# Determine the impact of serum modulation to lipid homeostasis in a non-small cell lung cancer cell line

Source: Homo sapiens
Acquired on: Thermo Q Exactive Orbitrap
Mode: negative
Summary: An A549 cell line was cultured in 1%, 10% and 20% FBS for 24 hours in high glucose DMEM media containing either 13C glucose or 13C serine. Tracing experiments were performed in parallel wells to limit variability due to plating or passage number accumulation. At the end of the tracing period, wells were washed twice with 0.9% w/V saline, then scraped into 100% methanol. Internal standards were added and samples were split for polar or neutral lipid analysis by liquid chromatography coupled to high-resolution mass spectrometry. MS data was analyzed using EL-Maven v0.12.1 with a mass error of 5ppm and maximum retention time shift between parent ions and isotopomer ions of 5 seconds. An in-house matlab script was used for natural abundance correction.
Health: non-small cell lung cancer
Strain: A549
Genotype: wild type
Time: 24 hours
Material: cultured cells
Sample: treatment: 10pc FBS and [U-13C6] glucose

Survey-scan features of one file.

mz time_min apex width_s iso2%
755.542 16.51 2.0e5 21 -
784.312 16.51 1.9e5 11 -
752.532 16.52 2.7e5 21 -
885.149 16.52 1.6e5 136 -
821.154 16.52 1.1e5 138 -
742.552 16.52 9.4e4 20 -
1040.197 16.52 5.4e4 105 -
693.126 16.53 1.2e5 218 -
1077.191 16.53 7.7e4 59 -
1089.227 16.53 4.5e4 44 -
738.533 16.54 5.1e4 6 -
790.277 16.55 5.1e4 5 -
800.307 16.56 1.5e5 6 -
551.505 16.56 6.7e4 7 -
821.136 16.57 1.5e5 153 -
434.309 16.57 8.7e4 6 -
778.495 16.58 7.7e4 6 -
798.535 16.59 1.6e5 10 -
809.572 16.59 5.5e4 8 -
924.584 16.59 5.4e4 8 -
802.548 16.60 8.2e4 11 -
312.291 16.60 7.5e4 8 -
807.565 16.60 5.1e4 7 -
738.306 16.61 2.7e5 11 -
534.303 16.61 6.3e4 5 -
305.079 16.61 6.2e4 134 -
900.302 16.61 4.9e4 4 -
885.169 16.62 1.1e5 121 -
565.081 16.62 1.0e5 136 -
749.522 16.63 2.6e5 21 -
758.552 16.63 2.1e5 20 -
757.123 16.63 1.7e5 150 -
563.102 16.63 1.6e5 490 -
797.154 16.63 1.2e5 122 -
763.508 16.63 7.8e4 11 -
767.582 16.64 6.8e4 22 -
760.498 16.64 6.2e4 8 -
754.539 16.65 1.7e5 21 -
756.546 16.66 2.0e5 21 -
628.119 16.66 6.4e4 152 -
769.589 16.66 6.3e4 22 -
635.565 16.66 4.4e4 9 -
750.525 16.67 1.3e5 20 -
816.507 16.67 6.8e4 20 -
768.586 16.67 4.5e4 6 -
1129.266 16.67 4.4e4 4 -
877.578 16.68 7.5e4 20 -
766.579 16.68 4.7e4 19 -
692.133 16.69 9.2e4 150 -
629.095 16.70 1.5e5 267 -
874.568 16.71 1.8e5 10 -
758.276 16.71 5.3e4 4 -
721.555 16.72 2.7e5 8 13
954.293 16.72 1.9e5 6 -
1013.176 16.72 8.8e4 105 -
877.167 16.72 5.0e4 13 -
1065.253 16.72 4.8e4 27 -
820.294 16.73 2.3e5 5 -
902.661 16.73 4.7e4 5 -
853.646 16.74 2.1e5 7 -
1035.630 16.74 5.0e4 4 -
810.265 16.74 4.9e4 4 -
789.545 16.74 4.4e4 6 -
967.641 16.75 1.9e5 6 -
781.558 16.75 1.3e5 23 -
632.132 16.75 5.5e4 117 -
889.623 16.76 1.6e5 6 34
782.562 16.76 1.3e5 23 -
898.646 16.76 9.8e4 7 -
790.589 16.76 6.3e4 18 -
785.572 16.77 2.4e5 27 -
738.306 16.77 2.4e5 6 -
787.578 16.77 2.2e5 24 -
784.312 16.77 1.4e5 5 -
791.592 16.77 7.4e4 20 57
710.481 16.77 5.3e4 5 -
783.565 16.78 2.0e5 27 -
767.516 16.78 5.1e4 20 -
686.481 16.79 1.3e5 8 -
842.523 16.79 7.1e4 24 -
1100.226 16.79 4.5e4 12 -
789.585 16.80 1.3e5 24 -
780.555 16.80 1.2e5 25 -
689.491 16.80 8.9e4 8 -
786.575 16.81 1.4e5 27 -
590.121 16.81 8.8e4 151 -
836.535 16.81 7.4e4 5 -
900.584 16.82 2.5e5 10 -
768.317 16.82 9.7e4 8 -
801.544 16.83 1.5e5 10 -
950.188 16.83 5.4e4 127 -
901.588 16.85 1.3e5 11 57
739.575 16.85 1.2e5 9 -
857.526 16.85 9.5e4 6 -
822.543 16.85 4.6e4 4 -
860.536 16.86 1.5e5 5 -
673.533 16.86 1.1e5 9 -
758.275 16.86 6.2e4 5 -
868.563 16.86 5.1e4 2 -
693.109 16.87 1.9e5 152 -
741.582 16.87 1.5e5 9 91
745.595 16.87 1.1e5 8 -
723.526 16.87 1.0e5 8 -
737.568 16.87 8.7e4 8 -
484.306 16.87 6.3e4 4 -
912.170 16.87 6.2e4 144 -
1168.224 16.87 5.9e4 36 -
750.546 16.87 5.1e4 6 -
744.592 16.88 6.1e4 6 -
976.184 16.88 5.5e4 120 -
746.531 16.88 5.2e4 3 -
744.524 16.88 5.0e4 4 -
541.099 16.88 4.9e4 146 -
757.141 16.89 1.2e5 212 -
629.113 16.89 9.5e4 234 -
1015.174 16.89 4.6e4 18 -
747.163 16.89 4.4e4 15 -
1016.215 16.90 6.8e4 85 -
954.541 16.90 5.4e4 4 -
869.533 16.90 5.0e4 5 -
883.542 16.93 1.5e5 8 30
739.528 16.93 1.3e5 10 -
747.555 16.93 6.8e4 9 -
1077.727 16.93 4.6e4 2 -
865.613 16.93 4.4e4 3 -
736.518 16.94 2.4e5 10 21
742.538 16.94 6.5e4 9 -
743.541 16.94 5.6e4 8 -
1079.189 16.94 4.7e4 10 -
749.561 16.96 5.8e4 8 -
687.484 16.96 5.1e4 5 -
744.545 16.97 7.9e4 10 -
1078.217 16.97 6.0e4 65 -
253.086 16.97 5.6e4 86 -
865.578 16.97 5.6e4 11 -
764.570 17.00 4.9e4 5 -
831.574 17.01 1.6e5 10 -
830.571 17.01 1.6e5 11 -
893.544 17.01 6.2e4 10 -
810.585 17.01 4.5e4 6 -
833.581 17.02 2.7e5 9 -
832.577 17.02 2.2e5 9 -
925.182 17.02 9.6e4 95 -
814.522 17.02 7.5e4 10 -
760.160 17.02 7.1e4 118 -
745.507 17.02 5.2e4 10 -
839.602 17.03 2.4e5 9 43
768.317 17.03 2.2e5 7 -
669.126 17.03 9.4e4 139 -
712.496 17.03 9.1e4 23 -
771.565 17.03 8.8e4 20 -
772.568 17.03 7.2e4 19 -
834.584 17.04 2.4e5 8 -
892.540 17.04 1.2e5 10 -
949.162 17.04 1.1e5 121 -
1013.200 17.04 7.7e4 45 -
775.578 17.04 7.0e4 21 -
806.572 17.04 5.3e4 13 -
773.571 17.05 1.1e5 19 -
718.486 17.05 1.0e5 7 -
895.550 17.05 8.4e4 11 -
605.113 17.05 8.4e4 135 -
1080.229 17.05 6.1e4 71 -
721.094 17.05 5.1e4 95 -
884.308 17.05 4.8e4 11 -
1077.727 17.05 4.7e4 11 -
949.184 17.06 9.2e4 92 -
769.557 17.06 6.5e4 19 -
777.584 17.06 5.2e4 13 -
631.092 17.06 5.1e4 107 -
738.306 17.07 1.4e5 5 -
784.312 17.07 1.3e5 5 -
1053.209 17.07 9.0e4 87 -
715.506 17.07 6.7e4 19 -
919.560 17.07 6.0e4 5 -
754.587 17.07 5.4e4 4 -
841.542 17.07 5.3e4 4 -
843.549 17.07 4.7e4 6 -
761.178 17.07 4.6e4 42 -
833.533 17.07 4.5e4 7 -
727.567 17.08 2.7e5 6 28
691.590 17.08 2.0e5 6 -
805.585 17.08 1.3e5 5 -
1015.235 17.08 1.1e5 7 -
759.572 17.08 6.1e4 8 -
951.161 17.08 5.7e4 93 -
774.574 17.08 5.3e4 17 -
838.301 17.08 4.6e4 5 -
1017.235 17.09 1.4e5 7 -
736.590 17.09 1.3e5 6 -
1076.216 17.09 1.2e5 160 -
1042.254 17.09 7.0e4 6 90
1181.237 17.09 6.6e4 92 -
823.132 17.09 5.6e4 92 -
629.158 17.09 5.0e4 9 -
886.172 17.09 4.6e4 91 -
882.133 17.09 4.6e4 11 -
918.556 17.10 1.0e5 11 -
840.538 17.10 6.3e4 5 -
820.294 17.11 2.2e5 6 -
